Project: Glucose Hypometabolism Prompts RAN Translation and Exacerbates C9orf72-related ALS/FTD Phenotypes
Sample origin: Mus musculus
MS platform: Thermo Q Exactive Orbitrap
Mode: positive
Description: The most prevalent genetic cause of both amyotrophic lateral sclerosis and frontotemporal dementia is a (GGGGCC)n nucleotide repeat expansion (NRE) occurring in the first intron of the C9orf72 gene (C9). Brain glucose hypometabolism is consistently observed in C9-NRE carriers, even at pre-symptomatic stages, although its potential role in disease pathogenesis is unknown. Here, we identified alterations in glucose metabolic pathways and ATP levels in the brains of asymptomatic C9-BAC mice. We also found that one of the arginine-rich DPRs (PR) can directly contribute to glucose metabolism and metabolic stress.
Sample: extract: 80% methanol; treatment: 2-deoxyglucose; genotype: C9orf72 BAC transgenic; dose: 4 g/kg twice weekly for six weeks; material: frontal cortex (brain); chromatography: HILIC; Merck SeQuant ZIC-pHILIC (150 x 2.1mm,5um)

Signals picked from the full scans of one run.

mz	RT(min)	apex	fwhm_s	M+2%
140.143	5.12	5.4e4	11	-
188.200	5.12	5.1e4	24	-
164.055	5.12	3.3e4	14	-
123.057	5.12	3.0e4	6	-
633.166	5.14	1.4e5	20	-
214.090	5.14	1.2e5	33	-
514.191	5.14	8.0e4	13	-
249.165	5.14	7.0e4	17	-
140.070	5.14	6.8e4	13	-
588.150	5.14	6.6e4	8	-
268.126	5.16	4.0e5	19	-
565.166	5.16	3.1e5	15	-
298.114	5.16	1.8e5	17	-
293.102	5.16	1.4e5	25	-
178.071	5.16	9.1e4	14	-
564.169	5.16	8.9e4	13	-
350.093	5.16	7.3e4	22	-
586.150	5.16	6.7e4	9	-
312.109	5.18	4.7e5	24	-
241.048	5.18	1.4e5	39	-
311.113	5.18	1.3e5	24	-
481.185	5.18	9.8e4	22	-
149.037	5.18	8.6e4	13	-
142.159	5.18	6.6e4	7	-
171.019	5.18	6.5e4	8	-
71.012	5.18	6.4e4	6	-
542.188	5.20	1.7e5	14	-
187.122	5.20	1.3e5	24	-
73.028	5.20	1.1e5	11	-
230.139	5.20	8.6e4	8	-
252.195	5.20	7.6e4	6	-
174.148	5.20	6.4e4	7	-
400.242	5.20	5.9e4	27	-
818.265	5.20	3.6e4	8	-
191.113	5.20	3.2e4	15	-
133.048	5.20	3.2e4	22	-
183.048	5.22	2.8e5	13	-
587.147	5.22	2.6e5	13	-
192.137	5.22	2.0e5	27	-
160.061	5.22	1.3e5	25	-
187.053	5.22	9.6e4	14	-
112.112	5.22	7.3e4	6	-
573.144	5.22	7.0e4	13	-
216.195	5.22	6.1e4	33	-
257.112	5.22	5.5e4	19	-
234.076	5.24	4.6e5	20	-
268.079	5.24	3.6e5	22	-
134.117	5.24	2.3e5	13	-
407.096	5.24	2.0e5	24	-
366.070	5.24	1.0e5	18	-
250.050	5.24	1.0e5	17	-
98.096	5.24	6.6e4	13	-
202.143	5.24	6.4e4	8	-
295.101	5.24	5.6e4	11	-
136.055	5.26	1.3e5	23	-
119.035	5.26	1.1e5	14	-
230.211	5.26	7.9e4	25	-
840.247	5.26	7.6e4	13	-
249.129	5.26	6.3e4	10	-
79.989	5.26	3.2e4	66	-
480.193	5.28	4.2e5	23	-
391.282	5.28	3.1e5	5	-
270.146	5.28	2.9e5	16	-
536.163	5.28	1.6e5	5	-
610.181	5.28	1.1e5	13	-
228.231	5.28	1.0e5	5	-
225.167	5.28	1.0e5	27	-
611.182	5.28	7.6e4	7	-
145.133	5.28	6.3e4	12	-
268.062	5.30	1.1e5	19	-
194.084	5.30	7.3e4	22	-
190.107	5.30	6.1e4	10	-
210.087	5.32	1.6e5	17	-
169.069	5.32	1.1e5	13	-
203.113	5.32	1.0e5	10	-
448.072	5.32	9.5e4	20	-
388.052	5.32	7.2e4	17	-
136.070	5.32	6.9e4	12	-
174.185	5.32	6.3e4	10	-
178.107	5.32	5.7e4	10	-
176.106	5.32	5.1e4	16	-
316.079	5.32	4.7e4	12	-
228.195	5.32	4.7e4	15	-
174.098	5.32	4.6e4	10	-
470.209	5.32	4.3e4	5	-
136.111	5.34	2.5e5	22	-
136.055	5.34	2.1e5	9	-
225.095	5.34	2.0e5	10	-
258.108	5.34	1.7e5	10	-
147.087	5.34	1.6e5	13	-
186.184	5.34	8.3e4	17	-
241.069	5.34	5.1e4	5	-
161.066	5.34	4.6e4	12	-
245.149	5.34	4.4e4	12	-
170.080	5.34	4.2e4	8	-
128.953	5.36	2.7e5	38	-
143.081	5.36	1.4e5	11	-
112.050	5.36	1.0e5	16	-
261.167	5.36	1.0e5	12	-
383.227	5.36	4.6e4	6	-
254.148	5.36	3.3e4	11	-
372.076	5.38	2.2e5	15	-
347.148	5.38	2.1e5	11	-
371.079	5.38	7.4e4	9	-
316.160	5.38	7.2e4	11	-
160.096	5.38	5.7e4	16	-
481.196	5.38	4.0e4	8	-
126.102	5.38	3.8e4	24	-
229.154	5.40	3.2e5	15	-
276.179	5.40	1.0e5	14	-
129.065	5.40	4.7e4	20	-
180.129	5.40	4.2e4	7	-
494.016	5.40	3.7e4	11	-
168.945	5.40	3.7e4	14	-
204.195	5.40	3.6e4	23	-
140.143	5.40	3.3e4	9	-
266.195	5.42	2.1e5	16	-
166.086	5.42	1.3e5	19	-
144.101	5.42	9.1e4	13	-
104.992	5.42	7.1e4	58	-
211.125	5.42	4.1e4	8	-
271.164	5.42	4.0e4	18	-
168.138	5.42	3.9e4	18	-
238.170	5.42	3.7e4	13	-
112.039	5.42	3.0e4	65	-
115.069	5.44	3.1e5	5	-
136.057	5.44	1.7e5	10	-
84.057	5.44	4.9e4	85	-
169.133	5.44	3.7e4	61	-
196.096	5.46	3.0e5	14	-
381.161	5.46	1.4e5	9	-
144.927	5.46	6.1e4	33	-
253.127	5.46	5.5e4	13	-
371.165	5.46	3.5e4	8	-
84.063	5.49	2.4e5	181	-
270.153	5.49	1.1e5	13	-
314.090	5.49	8.5e4	19	-
140.081	5.49	3.1e4	28	-
249.120	5.51	2.3e5	9	-
108.068	5.51	8.3e4	87	-
275.109	5.51	3.0e4	8	-
122.547	5.53	6.2e4	15	-
258.148	5.53	3.8e4	31	-
127.050	5.53	3.4e4	9	-
274.163	5.55	3.3e4	10	-
179.994	5.55	3.1e4	27	-
115.086	5.57	1.1e5	28	-
210.133	5.57	8.7e4	13	-
114.073	5.57	7.4e4	16	-
179.117	5.57	5.9e4	21	-
186.148	5.57	5.6e4	47	-
248.163	5.57	5.0e4	37	-
114.075	5.57	4.4e4	16	-
189.138	5.57	4.0e4	35	-
206.153	5.57	3.0e4	26	-
188.127	5.59	8.1e4	18	-
173.091	5.59	7.6e4	19	-
170.117	5.59	6.3e4	12	-
207.158	5.59	6.0e4	74	-
262.980	5.59	5.1e4	26	-
208.093	5.59	5.0e4	12	-
271.091	5.59	5.0e4	10	-
157.169	5.59	3.9e4	21	-
322.908	5.59	3.4e4	25	-
195.148	5.59	3.1e4	26	-
228.121	5.61	3.9e5	13	-
170.096	5.61	3.0e5	25	-
177.074	5.61	2.1e5	13	-
155.092	5.61	1.7e5	13	-
199.122	5.61	1.3e5	29	-
186.091	5.61	1.1e5	22	-
254.174	5.61	7.1e4	43	-
217.014	5.61	6.4e4	16	-
206.991	5.61	4.7e4	58	-
148.042	5.61	4.3e4	5	-
148.121	5.61	3.8e4	14	-
134.096	5.61	3.2e4	34	-
152.021	5.64	2.0e5	14	-
249.106	5.64	1.9e5	10	-
86.071	5.64	8.5e4	16	-
87.044	5.64	5.6e4	18	-
289.046	5.64	4.9e4	13	-
96.063	5.64	4.6e4	83	-
294.036	5.64	3.0e4	12	-
114.069	5.66	4.0e5	16	71
165.050	5.66	2.8e5	62	-
129.102	5.66	8.5e4	31	-
283.073	5.66	4.9e4	16	-
279.130	5.66	4.8e4	14	-
203.138	5.66	4.5e4	12	-
158.029	5.66	4.5e4	13	-
253.060	5.66	4.0e4	12	-
227.139	5.66	3.6e4	18	-
173.116	5.66	3.4e4	22	-
166.072	5.68	2.1e5	17	-
115.072	5.68	6.4e4	17	-
249.138	5.68	6.0e4	33	-
208.990	5.68	3.8e4	50	-
130.122	5.70	4.5e5	21	-
163.123	5.70	9.4e4	26	-
137.070	5.70	6.0e4	37	-
147.114	5.70	4.6e4	14	-
167.048	5.72	4.3e4	55	-
114.078	5.72	4.3e4	17	-
695.374	5.72	3.2e4	12	-
208.096	5.75	4.6e4	8	-
222.004	5.77	1.4e5	35	-
218.147	5.77	3.7e4	10	-
162.008	5.77	3.2e4	36	-
150.091	5.79	4.6e5	18	-
412.234	5.79	7.4e4	13	-
117.065	5.79	3.6e4	37	-
366.150	5.81	6.4e4	9	-
160.169	5.81	4.4e4	32	-
159.091	5.81	3.2e4	22	-
146.153	5.83	7.9e4	40	-
325.153	5.83	5.0e4	17	-
215.117	5.83	3.3e4	35	-
206.077	5.85	1.6e5	55	-
534.116	5.85	1.4e5	9	-
169.096	5.85	6.1e4	23	-
268.118	5.85	4.3e4	13	-
311.145	5.85	3.3e4	10	-
288.106	5.88	4.0e5	13	-
216.170	5.88	1.3e5	12	-
148.111	5.88	1.0e5	23	-
275.074	5.88	3.6e4	12	-
758.218	5.88	3.5e4	17	-
199.079	5.88	3.2e4	10	-
268.091	5.88	3.2e4	13	-
134.081	5.88	3.1e4	20	-
126.054	5.90	2.6e5	52	-
148.096	5.90	2.2e5	18	-
479.110	5.90	2.1e5	12	18
196.107	5.90	1.4e5	11	-
479.190	5.90	8.8e4	11	-
305.013	5.90	4.7e4	14	-
153.138	5.90	4.6e4	26	-
145.097	5.90	3.6e4	38	-
184.107	5.90	3.0e4	29	-
208.093	5.92	2.9e5	11	-
289.039	5.92	2.3e5	15	-
146.980	5.92	2.1e5	46	-
459.013	5.92	1.6e5	10	26
126.091	5.92	1.0e5	36	-
210.024	5.92	9.7e4	10	-
126.066	5.92	8.0e4	26	-
250.050	5.92	7.3e4	13	-
268.131	5.92	7.2e4	10	-
226.081	5.92	4.9e4	10	-
438.083	5.92	4.0e4	10	-
190.179	5.92	4.0e4	24	-
533.108	5.92	3.8e4	9	-
349.060	5.92	3.6e4	14	-
255.133	5.92	3.6e4	13	-
135.055	5.92	3.5e4	37	-
299.106	5.92	3.3e4	6	-
362.116	5.92	3.0e4	15	-
144.982	5.94	4.5e5	45	-
234.076	5.94	3.5e5	38	-
213.070	5.94	1.6e5	10	-
247.110	5.94	1.5e5	11	-
148.061	5.94	1.3e5	11	-
298.175	5.94	1.2e5	15	-
611.264	5.94	1.1e5	17	-
384.070	5.94	7.2e4	14	-
270.147	5.94	6.8e4	14	-
190.107	5.94	6.6e4	19	-
200.106	5.94	5.1e4	31	-
343.143	5.94	4.7e4	11	-
493.279	5.94	4.7e4	26	-
134.117	5.94	4.6e4	18	-
210.079	5.94	4.4e4	17	-
212.083	5.94	3.8e4	32	-
160.096	5.94	3.4e4	23	-
325.016	5.94	3.3e4	13	-
382.120	5.96	1.2e5	11	-
118.097	5.96	9.0e4	11	-
156.076	5.96	3.9e4	23	-
273.116	5.96	3.5e4	11	-
357.211	5.96	3.1e4	15	-
372.124	5.98	6.1e4	10	-
368.135	5.98	5.0e4	11	-
362.206	5.98	3.5e4	19	-
440.168	5.98	3.0e4	5	-
215.124	5.98	3.0e4	14	-
189.123	6.00	1.4e5	14	-
298.113	6.00	1.1e5	13	-
172.169	6.00	7.8e4	89	-
174.112	6.00	5.9e4	19	-
559.097	6.00	4.5e4	6	-
143.117	6.00	3.9e4	55	-
204.122	6.02	1.0e5	10	-
160.042	6.02	7.4e4	13	-
215.069	6.02	6.0e4	10	-
189.073	6.02	5.9e4	11	-
132.065	6.02	5.4e4	20	-
310.174	6.02	4.5e4	18	-
334.141	6.02	3.6e4	10	-
370.120	6.02	3.6e4	8	-
310.146	6.04	2.9e5	8	-
215.138	6.04	2.6e5	13	-
286.088	6.04	6.5e4	10	-
176.164	6.04	6.0e4	23	-
174.098	6.04	5.3e4	8	-
313.090	6.04	5.2e4	10	-
124.048	6.04	4.7e4	9	-
313.153	6.04	3.9e4	9	-
128.081	6.04	3.6e4	23	-
89.071	6.04	3.5e4	32	-
191.022	6.04	3.2e4	6	-
211.125	6.04	3.0e4	10	-
138.102	6.04	3.0e4	15	-
143.092	6.07	3.8e5	10	-
121.039	6.07	3.7e5	10	-
309.150	6.07	1.6e5	9	-
314.086	6.07	1.1e5	10	-
276.179	6.07	9.2e4	10	-
232.048	6.07	7.8e4	13	-
404.141	6.07	5.6e4	10	-
103.063	6.07	4.1e4	10	-
414.119	6.07	4.0e4	10	-
351.172	6.07	4.0e4	6	-
193.087	6.07	3.9e4	9	-
231.133	6.07	3.2e4	20	-
193.100	6.07	3.0e4	6	-
137.039	6.09	2.7e5	5	-
209.077	6.09	2.5e5	8	-
239.101	6.09	1.4e5	9	-
241.101	6.09	1.3e5	14	-
255.080	6.09	9.8e4	11	-
210.113	6.09	8.9e4	11	-
137.037	6.09	8.1e4	19	-
313.185	6.09	7.9e4	13	-
405.099	6.09	7.0e4	8	-
159.019	6.09	6.5e4	6	-
231.169	6.09	5.6e4	11	-
219.119	6.09	5.5e4	6	-
244.132	6.09	5.2e4	25	-
384.160	6.09	4.7e4	9	-
176.091	6.09	4.4e4	11	-
313.025	6.09	4.2e4	8	-
282.036	6.09	4.1e4	10	-
146.092	6.09	3.3e4	9	-
127.111	6.09	3.2e4	40	-
137.040	6.11	2.9e5	18	-
88.075	6.11	2.9e5	15	-
250.104	6.11	2.2e5	9	-
167.125	6.11	1.5e5	36	-
167.081	6.11	6.8e4	76	-
286.175	6.11	6.2e4	18	-
176.127	6.11	5.3e4	22	-
427.081	6.11	3.8e4	9	-
271.073	6.13	4.7e5	14	-
252.144	6.13	6.7e4	18	-
174.091	6.13	6.4e4	27	-
336.071	6.13	4.9e4	6	-
164.106	6.15	3.6e5	22	-
137.039	6.15	2.5e5	14	-
97.039	6.15	3.6e4	47	-
231.083	6.17	4.8e4	13	-
160.024	6.19	1.7e5	18	-
136.021	6.19	5.3e4	36	-
160.061	6.19	4.5e4	15	-
311.039	6.21	4.0e5	15	9
154.072	6.21	2.5e5	16	-
180.101	6.21	1.9e5	22	-
296.062	6.21	1.0e5	13	-
247.095	6.21	5.3e4	38	-
175.998	6.21	5.1e4	18	-
119.035	6.21	3.6e4	18	-
99.055	6.23	1.6e5	16	-
317.047	6.23	1.5e5	11	-
137.054	6.23	9.0e4	15	-
137.065	6.23	5.9e4	36	-
453.084	6.23	3.6e4	9	-
134.060	6.23	3.0e4	27	-
371.051	6.26	1.3e5	11	-
276.039	6.26	1.2e5	18	-
222.035	6.26	1.1e5	17	-
159.022	6.26	7.9e4	9	-
201.051	6.26	5.6e4	19	-
370.114	6.26	3.5e4	11	-
135.055	6.26	3.2e4	31	-
122.096	6.28	4.4e5	30	-
196.983	6.28	1.2e5	15	-
222.148	6.28	1.1e5	41	-
295.046	6.28	1.0e5	15	-
224.038	6.28	9.2e4	10	-
219.133	6.28	6.0e4	28	-
200.045	6.28	5.9e4	5	-
292.056	6.28	4.0e4	8	-
393.033	6.28	3.9e4	13	-
174.993	6.28	3.2e4	11	-
127.122	6.30	2.0e5	15	-
208.132	6.30	1.5e5	40	-
176.139	6.30	1.1e5	15	-
186.091	6.30	9.4e4	23	-
299.117	6.30	9.3e4	10	-
339.028	6.30	7.3e4	11	-
